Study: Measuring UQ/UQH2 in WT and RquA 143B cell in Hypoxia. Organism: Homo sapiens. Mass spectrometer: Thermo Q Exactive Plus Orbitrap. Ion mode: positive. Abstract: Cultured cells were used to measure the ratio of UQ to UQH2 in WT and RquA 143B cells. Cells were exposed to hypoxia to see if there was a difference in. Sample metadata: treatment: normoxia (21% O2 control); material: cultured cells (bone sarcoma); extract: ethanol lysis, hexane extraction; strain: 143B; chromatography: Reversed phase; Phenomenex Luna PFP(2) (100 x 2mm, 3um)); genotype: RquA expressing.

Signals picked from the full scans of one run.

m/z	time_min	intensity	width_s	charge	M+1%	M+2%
850.524	8.51	4.4e4	1	-	-	-
764.510	8.57	7.4e4	3	-	-	-
850.548	8.58	4.0e4	1	-	-	-
798.529	8.58	6.3e4	5	-	-	-
861.635	8.58	5.5e4	9	-	-	-
850.521	8.58	4.6e4	5	-	-	-
825.651	8.58	4.2e4	2	-	-	-
799.539	8.59	4.4e4	14	-	-	-
861.625	8.60	4.7e4	2	-	-	-
825.675	8.62	4.8e4	5	-	-	-
850.548	8.62	4.2e4	3	-	-	-
798.530	8.64	5.9e4	2	-	-	-
844.616	8.64	4.5e4	1	-	-	-
730.569	8.65	6.7e4	27	-	-	-
602.625	8.65	5.4e4	9	-	-	-
764.533	8.66	6.4e4	4	-	-	-
861.630	8.66	4.8e4	3	-	-	-
825.651	8.67	4.6e4	1	-	-	-
842.630	8.68	4.4e4	6	-	-	-
704.555	8.69	4.9e4	1	-	-	-
850.521	8.71	4.7e4	3	-	-	-
617.645	8.73	3.9e4	26	-	-	-
764.533	8.74	7.4e4	4	-	-	-
798.530	8.74	7.2e4	6	-	-	-
704.562	8.74	6.1e4	48	-	-	-
602.625	8.74	4.9e4	22	-	-	-
844.625	8.74	4.5e4	11	-	-	-
846.651	8.74	4.6e4	22	-	-	-
815.636	8.74	4.5e4	3	-	-	-
842.623	8.74	4.7e4	5	-	-	-
764.510	8.76	6.7e4	2	-	-	-
730.566	8.76	6.8e4	5	-	-	-
861.631	8.76	5.8e4	17	-	-	-
850.548	8.76	4.5e4	8	-	-	-
705.594	8.76	4.4e4	58	-	-	-
764.533	8.78	5.9e4	1	-	-	-
815.630	8.78	4.1e4	4	-	-	-
825.673	8.78	4.9e4	2	-	-	-
850.524	8.80	5.4e4	3	-	-	-
842.623	8.80	5.0e4	5	-	-	-
788.893	8.81	1.7e5	63	-	-	-
764.510	8.81	7.0e4	5	-	-	-
866.676	8.81	3.9e4	7	-	-	-
730.571	8.82	6.1e4	6	-	-	-
789.896	8.83	1.1e5	63	-	-	-
825.674	8.83	5.3e4	3	-	-	-
850.548	8.87	4.3e4	4	-	-	-
764.533	8.88	7.0e4	9	-	-	-
844.622	8.88	4.2e4	10	-	-	-
850.549	8.90	4.3e4	3	-	-	-
825.675	8.92	5.2e4	1	-	-	-
850.522	8.92	4.7e4	4	-	-	-
849.692	8.92	4.3e4	2	-	-	-
846.655	8.93	4.9e4	2	-	-	-
842.624	8.93	4.8e4	8	-	-	-
815.628	8.93	4.6e4	6	-	-	-
825.651	8.94	5.0e4	2	-	-	-
846.645	8.95	4.6e4	7	-	-	-
825.652	8.97	4.5e4	2	-	-	-
850.521	8.98	5.1e4	2	-	-	-
846.652	8.99	4.2e4	1	-	-	-
817.584	8.99	8.5e4	174	-	-	-
776.642	8.99	8.5e4	8	-	-	-
861.638	8.99	5.1e4	1	-	-	-
604.615	9.00	5.1e4	47	-	-	-
605.551	9.00	4.0e4	10	1	63	-
842.640	9.02	4.3e4	2	-	-	-
764.510	9.02	6.9e4	1	-	-	-
730.573	9.06	6.2e4	13	1	44	-
776.640	9.09	8.0e4	4	-	-	-
730.566	9.09	5.6e4	2	-	-	-
616.630	9.09	7.1e4	2	-	-	-
850.549	9.09	4.7e4	7	-	-	-
850.523	9.10	4.2e4	1	-	-	-
842.623	9.10	5.3e4	9	-	-	-
850.549	9.11	4.3e4	1	-	-	-
764.534	9.12	6.5e4	10	-	-	-
861.634	9.12	4.8e4	9	-	-	-
850.522	9.16	4.6e4	3	-	-	-
730.573	9.17	7.1e4	19	1	42	-
861.630	9.17	5.3e4	7	-	-	-
825.675	9.18	5.8e4	15	-	-	-
850.549	9.18	4.5e4	2	-	-	-
844.623	9.18	4.5e4	14	-	-	-
842.621	9.19	5.2e4	2	-	-	-
850.522	9.21	4.0e4	2	-	-	-
825.652	9.21	4.3e4	1	-	-	-
764.532	9.22	6.5e4	27	-	-	-
616.642	9.22	8.8e4	15	-	-	-
850.550	9.22	5.3e4	1	-	-	-
705.593	9.23	4.4e4	19	-	-	-
825.652	9.24	4.6e4	1	-	-	-
799.634	9.24	5.2e4	143	-	-	-
861.635	9.28	4.7e4	12	-	-	-
866.671	9.28	4.5e4	6	-	-	-
750.535	9.28	4.4e4	36	-	-	-
850.548	9.28	4.1e4	1	-	-	-
844.618	9.29	5.0e4	3	-	-	-
980.279	9.32	4.2e4	15	-	-	-
825.651	9.33	4.8e4	1	-	-	-
844.627	9.33	4.4e4	9	-	-	-
776.641	9.33	8.3e4	16	-	-	-
850.522	9.34	5.0e4	1	-	-	-
764.508	9.36	6.3e4	2	-	-	-
825.674	9.37	5.3e4	2	-	-	-
776.625	9.38	6.8e4	1	-	-	-
750.536	9.40	4.0e4	2	-	-	-
842.622	9.40	5.5e4	15	-	-	-
750.515	9.40	5.0e4	9	-	-	-
764.509	9.40	6.2e4	1	1	50	-
861.625	9.42	4.7e4	1	-	-	-
825.676	9.42	5.5e4	5	-	-	-
750.535	9.44	4.7e4	1	-	-	-
616.642	9.48	8.9e4	12	-	-	-
850.549	9.48	5.6e4	6	-	-	-
750.516	9.48	5.4e4	5	-	-	-
846.649	9.48	5.3e4	18	-	-	-
842.624	9.48	4.9e4	3	-	-	-
850.523	9.49	5.7e4	3	-	-	-
730.574	9.50	6.9e4	7	-	-	-
825.676	9.50	5.0e4	2	-	-	-
850.550	9.53	4.5e4	1	-	-	-
825.651	9.54	4.9e4	3	-	-	-
798.537	9.57	1.3e5	3	1	54	-
616.643	9.57	1.0e5	2	1	33	-
845.679	9.57	5.9e4	30	-	-	-
705.593	9.57	5.1e4	21	-	-	-
602.625	9.57	4.6e4	36	-	-	-
830.556	9.57	4.5e4	16	1	36	-
605.551	9.57	4.4e4	15	-	-	-
871.688	9.57	4.0e4	4	-	-	-
850.550	9.57	4.9e4	2	1	73	-
842.623	9.57	4.9e4	6	-	-	-
776.641	9.58	8.5e4	11	-	-	-
845.684	9.63	4.0e4	2	-	-	-
776.627	9.63	6.7e4	2	-	-	-
850.549	9.64	4.4e4	2	-	-	-
776.641	9.64	8.1e4	1	-	-	-
704.568	9.65	5.8e4	1	-	-	-
845.674	9.66	4.1e4	3	-	-	-
825.651	9.67	5.6e4	2	-	-	-
750.536	9.67	4.9e4	2	-	-	-
817.582	9.69	9.7e4	12	-	-	-
858.593	9.70	1.1e5	70	1	46	-
749.629	9.70	1.6e5	3	1	21	-
888.668	9.71	8.8e4	1	-	-	-
804.577	9.71	1.4e5	0	-	-	-
708.548	9.71	1.5e5	1	-	-	-
698.512	9.71	1.1e5	3	-	-	-
623.503	9.71	1.0e5	2	-	-	-
846.656	9.71	1.7e5	2	1	78	-
876.669	9.71	1.1e5	1	-	-	-
738.530	9.71	9.7e4	1	-	-	-
829.684	9.71	2.0e5	1	-	-	-
772.021	9.71	1.3e5	1	-	-	-
920.707	9.71	1.3e5	2	1	74	-
831.686	9.71	1.2e5	1	-	-	-
600.509	9.71	1.2e5	2	-	-	-
918.698	9.71	1.2e5	1	-	-	-
718.313	9.71	1.1e5	1	-	-	-
710.513	9.71	9.5e4	1	-	-	-
729.572	9.71	1.9e5	1	-	-	-
608.515	9.71	1.1e5	1	-	-	-
830.676	9.71	1.0e5	1	-	-	-
761.875	9.71	9.9e4	1	-	-	-
760.965	9.71	7.8e4	1	-	-	-
639.574	9.71	6.8e4	2	-	-	-
890.681	9.72	1.1e5	1	-	-	-
878.685	9.72	1.0e5	1	-	-	-
812.058	9.72	1.5e5	1	-	-	-
664.493	9.72	1.1e5	2	-	-	-
869.682	9.72	9.1e4	2	-	-	-
895.690	9.72	8.5e4	1	-	-	-
710.506	9.72	6.6e4	2	-	-	-
811.058	9.72	1.6e5	1	-	-	-
777.537	9.72	1.5e5	1	-	-	-
898.536	9.72	1.3e5	2	-	-	-
821.492	9.72	1.3e5	1	-	-	-
764.026	9.72	1.4e5	2	-	-	-
826.532	9.72	1.2e5	1	-	-	-
832.059	9.72	1.2e5	1	-	-	-
827.078	9.72	1.9e5	1	-	-	-
912.517	9.72	1.1e5	1	-	-	-
877.536	9.73	2.0e5	1	1	69	-
817.549	9.73	1.8e5	3	2	96	-
778.044	9.73	1.4e5	2	-	-	-
823.091	9.73	1.3e5	1	-	-	-
806.448	9.73	1.9e5	2	-	-	-
828.549	9.73	1.7e5	1	-	-	-
840.671	9.73	1.7e5	1	-	-	-
892.691	9.73	1.6e5	1	-	-	-
913.526	9.73	1.6e5	3	-	-	-
899.533	9.73	1.3e5	2	-	-	-
903.526	9.73	1.2e5	3	-	-	-
825.069	9.73	1.1e5	1	-	-	-
715.535	9.73	9.1e4	3	-	-	-
655.569	9.73	8.0e4	4	-	-	-
872.524	9.73	2.0e5	2	-	-	-
861.474	9.73	1.9e5	2	-	-	-
871.513	9.73	1.5e5	2	-	-	-
747.032	9.73	1.4e5	2	-	-	-
746.054	9.73	7.0e4	2	-	-	-
791.864	9.73	6.7e4	1	-	-	-
665.498	9.73	4.1e4	1	-	-	-
697.897	9.73	1.9e5	2	2	81	-
826.523	9.73	1.8e5	1	-	-	-
830.099	9.73	1.4e5	1	-	-	-
880.509	9.73	1.1e5	3	-	-	-
839.498	9.73	1.0e5	1	-	-	-
754.028	9.73	1.9e5	3	-	-	-
887.508	9.73	1.9e5	3	-	-	-
748.038	9.73	1.7e5	2	1	60	-
739.527	9.73	9.5e4	3	-	-	-
741.033	9.73	7.7e4	1	-	-	-
866.510	9.73	1.8e5	2	-	-	-
851.526	9.73	1.7e5	2	-	-	-
869.507	9.73	1.7e5	2	-	-	-
870.511	9.73	1.6e5	2	-	-	-
914.523	9.73	1.5e5	2	-	-	-
864.009	9.73	1.2e5	2	-	-	-
842.508	9.73	1.2e5	1	-	-	-
846.652	9.73	1.1e5	1	-	-	-
874.507	9.74	2.0e5	2	-	-	-
853.501	9.74	1.8e5	2	1	83	100
765.066	9.74	1.8e5	2	-	-	-
766.049	9.74	1.7e5	2	-	-	-
841.703	9.74	1.6e5	5	-	-	-
861.627	9.74	1.5e5	4	-	-	-
868.513	9.74	1.5e5	3	-	-	-
729.568	9.74	1.5e5	3	-	-	-
811.065	9.74	1.4e5	1	-	-	-
857.524	9.74	1.3e5	2	-	-	-
863.017	9.74	1.2e5	1	-	-	-
843.509	9.74	1.2e5	1	2	96	-
876.017	9.74	1.1e5	1	-	-	-
858.507	9.74	1.0e5	1	-	-	-
794.857	9.74	9.7e4	1	-	-	-
843.697	9.74	1.8e5	1	-	-	-
873.515	9.74	1.7e5	3	-	-	-
753.041	9.74	1.3e5	1	-	-	-
695.568	9.74	1.3e5	7	-	-	-
841.507	9.74	1.3e5	1	-	-	-
845.507	9.74	1.2e5	2	-	-	-
896.517	9.74	1.2e5	2	-	-	-
823.076	9.74	1.2e5	2	-	-	-
850.009	9.74	1.2e5	1	-	-	-
631.561	9.74	5.7e4	2	-	-	-
861.497	9.74	1.5e5	1	2	62	-
771.030	9.74	1.4e5	2	-	-	-
867.505	9.74	1.2e5	2	-	-	-
752.055	9.74	1.2e5	3	-	-	-
892.522	9.74	1.1e5	1	-	-	-
606.322	9.74	6.5e4	2	-	-	-
846.507	9.74	2.0e5	1	-	-	-
852.515	9.74	1.5e5	2	-	-	-
879.509	9.74	1.4e5	3	-	-	-
881.513	9.74	1.2e5	2	-	-	-
826.051	9.74	1.1e5	1	-	-	-
723.615	9.74	1.1e5	2	-	-	-
805.206	9.74	1.0e5	2	-	-	-
856.021	9.74	9.6e4	1	2	154	-
865.022	9.74	8.9e4	1	-	-	-
819.065	9.74	1.8e5	1	-	-	-
942.479	9.75	1.3e5	1	-	-	-
851.013	9.75	1.1e5	2	-	-	-
893.681	9.75	9.6e4	2	-	-	-
605.821	9.75	7.7e4	2	-	-	-
651.536	9.75	7.1e4	1	-	-	-
708.553	9.75	1.5e5	3	-	-	-
874.516	9.75	1.2e5	2	-	-	-
859.504	9.75	1.2e5	2	-	-	-
813.056	9.75	1.6e5	1	-	-	-
811.076	9.75	1.5e5	1	-	-	-
827.683	9.75	1.1e5	4	-	-	-
660.383	9.75	9.7e4	3	2	81	-
842.516	9.75	7.7e4	1	-	-	-
759.051	9.75	1.7e5	3	-	-	-
799.055	9.75	1.5e5	1	-	-	-
803.542	9.75	1.8e5	1	-	-	-
702.536	9.75	1.4e5	3	-	-	-
779.037	9.76	9.7e4	1	-	-	-
862.655	9.76	1.8e5	6	-	-	-
876.519	9.76	1.1e5	1	-	-	-
777.641	9.76	1.3e5	4	-	-	-
750.648	9.76	1.3e5	1	-	-	-
777.050	9.76	1.1e5	1	-	-	-
827.058	9.76	9.3e4	1	-	-	-
853.678	9.76	8.7e4	4	-	-	-
766.424	9.76	3.9e4	1	-	-	-
828.692	9.76	1.8e5	2	-	-	-
796.071	9.76	1.7e5	1	-	-	-
760.218	9.76	1.4e5	3	-	-	-
888.516	9.76	1.2e5	2	-	-	-
846.655	9.76	1.2e5	2	-	-	-
844.498	9.76	7.9e4	1	-	-	-
878.526	9.77	8.2e4	1	-	-	-
605.326	9.77	5.1e4	1	-	-	-
787.059	9.77	1.2e5	4	-	-	-
881.506	9.77	6.8e4	1	-	-	-
747.036	9.77	5.6e4	1	-	-	-
775.026	9.77	1.7e5	8	-	-	-
804.566	9.77	1.7e5	2	-	-	-
885.541	9.77	1.1e5	5	-	-	-
729.574	9.77	1.1e5	1	-	-	-
664.492	9.77	6.4e4	2	-	-	-
748.047	9.77	5.5e4	1	-	-	-
616.640	9.77	5.1e4	1	-	-	-
849.659	9.78	1.2e5	5	-	-	-
861.483	9.78	1.1e5	0	-	-	-
756.040	9.78	8.6e4	1	-	-	-
847.507	9.78	7.8e4	1	-	-	-
830.681	9.78	7.5e4	2	-	-	-
779.058	9.78	7.2e4	1	-	-	-
651.535	9.78	5.9e4	9	-	-	-
766.431	9.78	4.1e4	2	-	-	-
765.062	9.78	7.8e4	1	-	-	-
833.587	9.78	1.1e5	3	-	-	-
751.044	9.78	5.8e4	1	-	-	-
723.497	9.78	4.6e4	1	-	-	-
708.547	9.78	1.5e5	5	-	-	-
846.646	9.78	8.8e4	3	-	-	-
799.061	9.78	7.8e4	1	-	-	-
796.063	9.78	1.4e5	1	-	-	-
806.062	9.78	1.2e5	2	-	-	-
887.532	9.78	9.4e4	2	-	-	-
866.672	9.79	1.8e5	6	-	-	-
862.506	9.79	1.4e5	3	-	-	-
861.502	9.79	8.8e4	1	-	-	-
874.507	9.79	8.7e4	2	-	-	-
755.556	9.79	9.8e4	1	-	-	-
739.529	9.79	4.1e4	1	-	-	-
804.552	9.79	1.4e5	1	-	-	-
886.526	9.79	8.8e4	1	-	-	-
786.056	9.79	7.3e4	1	-	-	-
615.622	9.79	4.7e4	1	-	-	-
828.684	9.79	1.4e5	8	-	-	-
764.508	9.80	1.2e5	2	-	-	-
752.553	9.80	1.4e5	2	-	-	-
728.539	9.80	1.0e5	3	-	-	-
659.377	9.80	6.4e4	6	-	-	-
847.501	9.80	6.2e4	1	-	-	-
783.044	9.80	8.8e4	2	-	-	-
628.533	9.80	4.7e4	3	-	-	-
854.477	9.80	8.4e4	2	-	-	-
747.044	9.80	6.7e4	2	-	-	-
752.548	9.81	1.4e5	4	-	-	-
702.526	9.81	8.5e4	2	-	-	-
804.555	9.81	1.1e5	1	-	-	-
863.653	9.81	6.9e4	1	-	-	-
815.086	9.81	5.7e4	3	-	-	-
746.044	9.81	4.5e4	1	-	-	-
632.412	9.81	4.6e4	1	-	-	-
851.660	9.81	1.5e5	1	-	-	-
861.507	9.81	8.1e4	5	-	-	-
879.512	9.82	6.4e4	2	-	-	-
856.449	9.82	6.3e4	3	-	-	-
830.680	9.82	5.5e4	2	-	-	-
807.589	9.82	1.3e5	0	-	-	-
824.468	9.82	1.2e5	7	-	-	-
660.388	9.82	4.3e4	1	-	-	-
804.550	9.83	1.1e5	3	-	-	-
814.086	9.83	4.8e4	1	-	-	-
786.485	9.83	7.3e4	5	-	-	-
861.631	9.83	6.3e4	1	-	-	-
863.647	9.83	8.3e4	2	-	-	-
746.321	9.83	1.0e5	15	-	-	-
855.489	9.83	6.8e4	2	-	-	-
810.478	9.83	6.8e4	7	-	-	-
844.504	9.83	5.7e4	1	-	-	-
776.037	9.83	5.6e4	1	-	-	-
615.622	9.83	4.1e4	1	-	-	-
655.565	9.83	5.0e4	1	-	-	-
876.507	9.84	9.3e4	1	-	-	-
862.494	9.84	5.8e4	1	-	-	-
876.489	9.84	9.5e4	3	-	-	-
854.491	9.84	8.2e4	4	-	-	-
659.881	9.84	4.9e4	1	-	-	-
723.602	9.84	1.2e5	1	-	-	-
761.215	9.84	7.1e4	2	-	-	-
887.549	9.84	6.9e4	1	-	-	-
837.493	9.84	6.7e4	1	-	-	-
886.514	9.84	6.6e4	2	-	-	-
796.060	9.84	6.1e4	2	-	-	-
830.686	9.84	4.9e4	1	-	-	-
853.485	9.85	2.0e5	11	-	-	-
765.534	9.85	7.3e4	6	-	-	-
784.038	9.85	4.7e4	2	-	-	-
751.538	9.85	1.2e5	1	-	-	-
827.681	9.85	6.6e4	7	-	-	-
839.490	9.85	5.5e4	5	-	-	-
769.049	9.85	4.9e4	1	-	-	-
825.484	9.85	6.0e4	1	-	-	-
826.466	9.85	5.6e4	1	-	-	-
825.463	9.85	4.7e4	3	-	-	-
728.536	9.85	7.9e4	4	-	-	-
862.506	9.85	7.3e4	1	-	-	-
783.042	9.85	6.5e4	4	-	-	-
807.589	9.86	1.1e5	1	-	-	-
702.531	9.86	6.2e4	3	-	-	-
795.060	9.86	8.6e4	2	-	-	-
